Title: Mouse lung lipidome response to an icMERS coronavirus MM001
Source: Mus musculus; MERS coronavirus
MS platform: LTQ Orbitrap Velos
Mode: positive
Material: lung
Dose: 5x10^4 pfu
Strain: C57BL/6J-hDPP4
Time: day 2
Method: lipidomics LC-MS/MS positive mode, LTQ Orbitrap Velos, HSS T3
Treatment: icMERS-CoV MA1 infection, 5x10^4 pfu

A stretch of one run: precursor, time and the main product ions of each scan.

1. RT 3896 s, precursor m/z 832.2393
149.045 33
167.055 7
184.073 39
185.077 6
221.084 41
225.043 16
239.095 20
281.051 31
285.010 22
299.062 41
341.018 13
344.977 9
355.070 100
359.028 27
400.985 8
415.037 20
418.995 5
429.088 5

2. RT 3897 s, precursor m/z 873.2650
184.073 100
185.077 13
186.078 7
274.969 16
599.505 5

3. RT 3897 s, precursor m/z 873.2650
184.102 28
274.993 7
545.649 7
577.661 6
578.715 14
579.702 8
589.790 10
590.715 12
598.607 6
599.646 100
615.629 31
616.633 67
617.629 15
634.618 6
687.790 63
688.884 23
760.856 8
813.698 7
814.826 6
827.745 12
854.930 57
855.874 49

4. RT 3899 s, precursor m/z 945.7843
558.598 8
578.725 17
603.762 25
604.702 13
616.237 9
644.687 13
645.715 58
646.607 100
648.713 12
717.923 8
738.880 8
814.900 14
885.096 19
886.002 23
887.975 13
892.909 20
910.303 16
910.917 32
912.949 10
927.287 27
928.051 64
928.852 80

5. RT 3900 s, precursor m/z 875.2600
184.003 7
274.899 6
548.644 4
600.861 14
601.656 100
616.602 4
618.646 5
689.666 23
690.703 46
691.558 8
733.644 13
734.796 14
815.059 11
815.767 13
816.897 4
831.599 15
832.667 10
839.234 6
839.953 5
856.894 22
857.859 24
859.112 5

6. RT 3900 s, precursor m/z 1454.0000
428.284 17
601.649 49
602.752 35
616.696 16
727.561 18
847.880 21
881.682 21
1086.072 18
1091.241 20
1121.904 18
1219.432 19
1220.273 25
1257.086 16
1282.208 17
1303.198 21
1356.242 26
1393.673 25
1395.090 24
1410.331 22
1435.449 62
1436.305 100
1437.084 16

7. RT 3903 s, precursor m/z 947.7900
562.685 9
577.736 11
578.682 19
580.648 12
601.695 12
603.883 11
604.649 22
646.647 18
647.528 16
648.603 33
673.647 10
674.634 14
788.835 11
816.858 55
890.014 17
894.830 13
912.210 10
912.946 87
914.911 11
929.035 43
929.946 79
930.904 100

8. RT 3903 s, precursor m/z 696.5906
95.086 6
97.948 4
146.087 5
167.060 4
173.018 6
205.078 5
209.102 5
254.041 82
255.044 17
271.738 6
311.294 100
355.999 6
370.369 5
472.451 4
577.518 7
640.496 7
645.453 7
654.198 5

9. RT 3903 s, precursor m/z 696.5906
254.087 100
255.163 23
311.353 65
312.379 11
323.375 11
356.436 11
399.352 5
551.768 6
573.659 5
577.728 12
599.662 23
636.776 7
637.725 5
638.780 11
640.665 8
641.732 13
660.650 6
661.904 10
678.081 10
678.853 46
679.708 46
680.538 8

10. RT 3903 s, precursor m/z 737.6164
184.158 100
185.137 28
186.086 38
417.480 4
451.549 5
464.553 8
481.529 10
483.521 4
551.881 6
552.678 4
576.720 6
604.854 7
613.736 7
635.920 8
639.610 6
677.663 6
679.540 11
681.897 5
701.974 14
702.754 28
719.804 32
720.862 20

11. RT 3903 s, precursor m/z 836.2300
149.045 64
184.073 79
221.084 50
222.085 22
223.080 31
225.042 24
239.095 25
281.051 26
282.051 21
283.048 25
285.009 21
287.006 22
299.062 40
300.062 20
301.060 36
355.070 48
356.071 44
357.068 100
358.068 35
359.063 22
361.027 25
652.600 31

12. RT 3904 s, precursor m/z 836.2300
267.055 9
269.051 8
281.123 21
282.194 11
283.103 16
284.156 8
355.148 57
356.167 49
357.153 100
358.184 49
359.190 28
420.358 9
431.209 13
448.424 15
505.204 15
506.229 10
507.209 11
535.463 11
651.755 8
776.770 35
777.856 20
819.113 20

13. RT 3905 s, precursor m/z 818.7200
184.081 100
185.046 13
800.853 11

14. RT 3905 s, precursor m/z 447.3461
99.116 16
141.113 67
149.006 4
287.918 4
289.131 100
307.164 34
429.429 4

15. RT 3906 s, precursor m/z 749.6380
184.166 100
185.126 14
186.111 7
364.322 62
365.337 61
385.319 23
386.323 20
450.516 5
511.565 6
578.770 4
607.685 4
608.871 25
618.790 6
625.791 5
626.740 5
651.688 12
689.823 7
691.797 5
713.803 6
721.891 6
731.746 51
732.672 23

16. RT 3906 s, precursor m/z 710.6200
409.422 43
410.412 100
411.412 88
412.425 34
413.430 24
435.448 15
436.433 36
437.433 32
575.687 5
576.622 24
577.620 67
603.697 6
604.677 27
605.672 90
654.639 5
692.781 7
693.741 47

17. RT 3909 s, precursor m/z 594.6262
267.280 8
295.333 10
309.359 8
310.381 13
323.367 5
328.409 6
536.670 5
559.739 8
576.679 68
577.736 100

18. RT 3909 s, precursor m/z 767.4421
184.171 13
340.110 14
375.464 30
393.450 100
467.563 5
494.538 6
586.751 11
587.720 6
626.661 29
636.919 8
650.897 16
693.781 5
707.690 4
711.657 12
748.749 8
749.864 33
750.611 38

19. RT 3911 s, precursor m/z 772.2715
149.045 56
167.056 12
184.073 61
207.032 6
209.012 4
221.084 100
225.043 76
239.095 49
281.051 30
295.103 22
299.062 42
355.070 9
369.123 8

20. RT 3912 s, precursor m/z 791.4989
184.088 67
185.046 11
321.992 14
417.490 42
435.465 100
606.665 31
649.669 5
650.661 9
747.594 4
772.867 5
773.964 15
774.613 20

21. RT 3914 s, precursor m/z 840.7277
146.982 21
184.073 100
185.077 6
635.588 5
656.630 6
657.636 43
781.628 30

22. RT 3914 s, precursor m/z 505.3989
123.141 5
151.131 10
165.204 10
179.209 5
235.219 5
249.250 4
309.383 5
351.412 15
361.444 7
379.404 14
407.501 5
435.503 6
447.400 7
487.544 100
497.708 5

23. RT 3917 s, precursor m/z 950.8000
491.434 28
493.473 16
495.450 14
531.494 39
533.506 35
605.646 100
615.598 56
617.603 47
631.585 28
633.616 20
649.661 16
651.648 11
775.751 67
815.824 11
881.892 22
897.857 20
898.967 10
899.898 86
915.880 42
916.942 11
932.965 22
933.887 12

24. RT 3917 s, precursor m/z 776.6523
184.095 100
385.354 16
390.371 6
392.362 54
635.717 8
652.827 7
758.861 18

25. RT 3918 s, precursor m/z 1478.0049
599.647 17
600.672 35
601.651 46
602.612 41
603.687 25
627.694 14
866.702 11
873.651 14
874.741 21
875.665 100
876.641 95
877.671 72
878.576 64
879.750 43
901.802 12
926.566 11
1000.331 14
1198.113 11
1321.647 12
1337.171 13
1460.345 67
1469.737 15

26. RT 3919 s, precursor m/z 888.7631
563.627 13
573.779 14
577.630 14
587.661 22
589.706 36
590.612 19
591.646 34
601.617 24
615.638 22
617.722 26
631.691 15
632.611 38
703.718 23
747.793 22
828.863 17
829.856 15
830.832 13
843.906 44
853.796 100
856.890 18
870.893 89
871.891 86

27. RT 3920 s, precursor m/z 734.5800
184.096 55
435.463 59
437.448 50
601.644 100
699.749 8
717.713 65

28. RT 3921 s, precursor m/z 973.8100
577.684 18
578.684 11
603.804 19
604.761 29
605.769 19
606.757 21
654.669 14
673.710 10
674.741 16
832.886 12
842.771 23
898.051 11
910.916 19
913.993 17
914.943 10
916.002 31
920.928 17
938.223 41
938.888 72
955.026 43
955.983 91
957.002 100

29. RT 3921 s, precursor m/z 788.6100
184.093 100
185.079 7
392.396 8
393.389 11
394.391 4
603.702 6
647.751 36
769.840 7
770.816 15

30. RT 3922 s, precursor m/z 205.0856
160.925 50
205.087 100

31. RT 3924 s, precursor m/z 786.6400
184.084 35
364.347 14
367.420 6
390.356 23
392.355 100
395.435 29
397.432 7
420.404 26
423.457 6
448.441 19
474.578 4
645.718 5
768.831 29

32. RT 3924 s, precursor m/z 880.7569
184.056 7
451.452 7
477.536 7
497.456 8
505.545 11
549.628 9
551.615 74
573.630 9
589.598 100
597.642 42
598.627 35
599.641 8
600.647 9
607.619 72
617.632 7
739.809 25
827.867 20
829.865 16
845.870 60
861.866 11
862.922 26
863.888 31

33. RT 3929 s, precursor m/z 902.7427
575.660 54
587.594 6
603.629 4
605.641 34
611.604 14
629.621 60
631.677 6
771.798 14
867.860 100
885.030 6
885.908 67

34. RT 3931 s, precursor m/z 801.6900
184.035 100
184.954 5
660.689 12
783.801 29

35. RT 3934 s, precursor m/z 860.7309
385.340 4
475.546 5
476.444 17
503.532 7
545.588 4
561.608 23
563.618 23
573.542 15
575.551 13
587.577 25
589.678 28
601.596 8
675.732 100
800.718 14
801.687 9
802.924 5
817.772 4
825.767 41
842.791 31
843.815 75
852.126 5

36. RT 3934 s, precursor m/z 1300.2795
353.326 24
510.766 33
626.621 36
643.639 23
652.626 38
661.521 34
672.867 54
675.695 23
689.618 24
698.700 29
711.832 23
754.864 38
827.216 21
934.921 30
940.921 22
1009.386 43
1015.888 47
1038.575 24
1174.580 33
1272.533 37
1283.408 100
1284.094 53

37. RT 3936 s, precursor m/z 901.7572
575.880 13
576.669 8
603.739 7
606.598 9
615.582 24
616.697 37
617.750 50
618.661 13
619.665 21
627.720 8
645.031 14
645.759 9
716.776 20
787.935 10
802.300 8
842.905 14
843.887 22
866.257 8
867.036 13
883.130 17
883.885 100
884.823 28

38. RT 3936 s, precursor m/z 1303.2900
413.389 18
515.611 24
653.677 19
669.723 20
675.624 47
692.918 25
694.688 54
696.600 27
697.582 36
742.842 19
888.761 27
964.822 28
1003.159 18
1017.255 31
1062.896 41
1092.274 21
1243.834 22
1267.182 20
1271.198 18
1285.292 100
1286.200 31
1286.982 48

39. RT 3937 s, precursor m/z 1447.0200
599.766 9
631.643 9
701.813 12
836.809 13
844.667 11
846.735 11
848.681 34
871.731 13
874.574 45
886.359 16
909.035 10
959.959 14
1033.542 9
1120.989 12
1190.890 21
1226.848 18
1262.739 11
1306.353 12
1340.508 14
1387.094 17
1411.074 12
1429.339 100

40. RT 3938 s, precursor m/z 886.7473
565.576 4
573.611 9
575.682 13
587.575 22
589.639 36
591.652 8
599.714 11
601.606 12
613.643 23
615.713 14
630.679 7
701.835 6
829.049 5
842.009 4
851.981 14
868.276 5
868.949 39
869.896 100

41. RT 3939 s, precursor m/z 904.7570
551.751 7
577.678 21
587.623 5
605.642 37
613.632 8
631.655 42
773.814 9
869.344 9
869.959 86
887.830 100

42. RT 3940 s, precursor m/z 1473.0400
599.814 20
600.708 38
601.792 16
602.699 15
617.266 12
810.828 14
827.736 15
873.657 100
874.813 41
876.783 12
877.678 16
880.526 17
896.734 14
897.777 35
898.689 25
1058.113 11
1112.091 12
1351.015 10
1369.250 14
1425.908 11
1437.150 13
1455.340 40

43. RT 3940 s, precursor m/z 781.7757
184.055 50
361.411 10
364.364 7
389.444 27
390.361 42
392.331 85
393.335 72
407.431 7
420.379 35
421.479 36
599.690 9
640.713 40
650.874 18
657.758 33
664.781 7
694.613 7
722.490 26
723.567 42
725.685 45
746.730 10
763.730 100
764.701 25

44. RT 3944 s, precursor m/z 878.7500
184.131 13
507.541 7
551.673 32
577.654 7
587.601 9
605.592 94
633.682 5
737.808 15
843.303 10
843.921 81
861.275 21
861.928 100

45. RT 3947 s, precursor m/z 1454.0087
768.469 26
805.961 37
839.661 27
849.078 35
865.857 38
869.876 30
873.664 26
876.954 28
881.765 44
1080.566 33
1087.887 31
1133.345 31
1260.119 26
1302.221 42
1315.330 29
1368.348 27
1384.173 36
1395.213 55
1410.619 31
1420.096 77
1437.869 100
1438.750 70

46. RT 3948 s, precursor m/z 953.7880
601.673 12
602.592 11
605.726 10
606.635 18
607.661 22
608.675 17
616.647 11
653.554 10
654.628 13
655.532 18
671.543 11
680.641 10
892.784 14
893.839 51
895.946 17
902.970 15
918.017 13
918.980 32
921.954 15
935.022 44
935.918 100
936.952 44

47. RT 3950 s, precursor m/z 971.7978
577.731 21
578.644 21
580.710 7
603.817 7
604.648 10
605.708 7
715.616 8
840.980 7
854.941 12
859.932 6
895.967 12
911.005 12
911.874 23
914.012 11
919.001 9
936.165 16
936.907 34
938.948 49
939.979 29
953.024 41
953.984 100
954.948 30

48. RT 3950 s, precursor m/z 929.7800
551.757 10
552.713 16
601.680 16
602.683 24
605.603 8
606.614 9
612.700 7
614.758 6
629.617 14
630.614 29
631.624 11
632.696 22
638.674 5
647.723 5
655.677 8
656.701 17
798.811 10
876.924 7
894.222 9
894.909 100
911.845 38
912.872 79

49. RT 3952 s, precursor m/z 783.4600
184.073 100
185.075 10
340.106 13
341.136 9
342.091 9
390.470 16
407.442 65
408.494 45
409.492 57
481.553 7
509.455 4
541.657 4
600.747 5
642.724 12
723.635 43
724.629 24
739.730 6
764.805 18
765.828 29
766.541 58

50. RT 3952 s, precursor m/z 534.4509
137.083 5
406.502 4
447.417 6
458.489 4
474.516 5
476.549 12
478.456 4
490.526 4
499.495 9
516.581 100
517.562 44
525.760 5

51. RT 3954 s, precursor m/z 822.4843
184.078 92
264.318 29
441.511 11
495.549 15
521.562 75
522.551 11
523.662 76
549.835 13
605.715 32
637.894 14
642.822 44
644.948 11
660.934 26
681.705 96
724.840 11
762.758 10
763.731 100
764.786 10
787.774 9
804.138 14
804.884 52
806.009 17

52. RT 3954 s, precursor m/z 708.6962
184.026 10
263.187 6
407.458 44
409.439 84
411.423 68
435.443 31
437.462 8
575.613 37
603.666 100
631.795 4
632.825 9
650.706 27
663.482 34
673.831 8
689.963 5
690.840 20
691.712 49

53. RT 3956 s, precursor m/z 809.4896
184.027 25
390.364 5
392.317 11
393.365 10
417.350 4
418.448 8
420.381 10
421.326 13
480.488 5
510.546 5
626.706 7
634.787 7
668.764 10
711.742 14
749.934 11
750.715 100
753.651 5
766.793 8
791.815 29
792.580 8

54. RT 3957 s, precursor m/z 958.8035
479.454 7
559.603 9
577.617 29
585.571 8
603.608 34
605.660 63
613.688 11
631.604 32
639.641 27
641.619 27
659.653 11
667.670 17
823.836 9
840.882 25
895.879 22
905.852 35
913.932 8
923.215 13
923.914 100
939.990 11
940.953 46
942.001 17

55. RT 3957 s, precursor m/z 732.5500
184.066 100
364.301 6
591.687 8
713.783 8
714.822 13
715.705 33

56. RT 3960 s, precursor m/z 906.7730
493.426 4
575.655 5
577.607 30
578.668 5
579.647 7
587.645 5
589.595 26
597.679 4
599.667 5
605.505 14
607.629 5
615.606 41
633.681 21
765.929 6
771.770 4
853.918 27
855.856 52
871.854 100
888.939 37
889.875 27

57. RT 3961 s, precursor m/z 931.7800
577.647 6
578.676 10
603.684 11
604.650 20
613.720 4
614.623 7
631.653 26
632.624 52
896.170 9
896.898 100
914.120 14
914.923 97

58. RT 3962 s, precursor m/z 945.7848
491.420 19
492.575 26
494.511 18
601.756 22
602.679 31
613.691 19
614.710 22
618.676 18
632.660 20
645.721 26
646.741 25
663.611 25
774.777 21
796.773 30
828.818 29
878.949 25
883.024 31
885.745 25
896.921 73
910.943 68
927.949 100
928.896 73

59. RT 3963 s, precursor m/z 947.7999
95.086 5
184.073 100
185.077 9
646.477 5

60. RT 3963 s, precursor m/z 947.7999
577.751 6
578.737 8
579.764 10
580.734 13
589.620 6
602.710 9
605.707 10
606.721 7
645.577 18
646.637 31
647.595 14
648.690 26
663.688 6
674.673 11
816.915 11
871.949 6
895.040 10
912.183 7
913.010 43
929.353 17
930.025 100
930.929 51
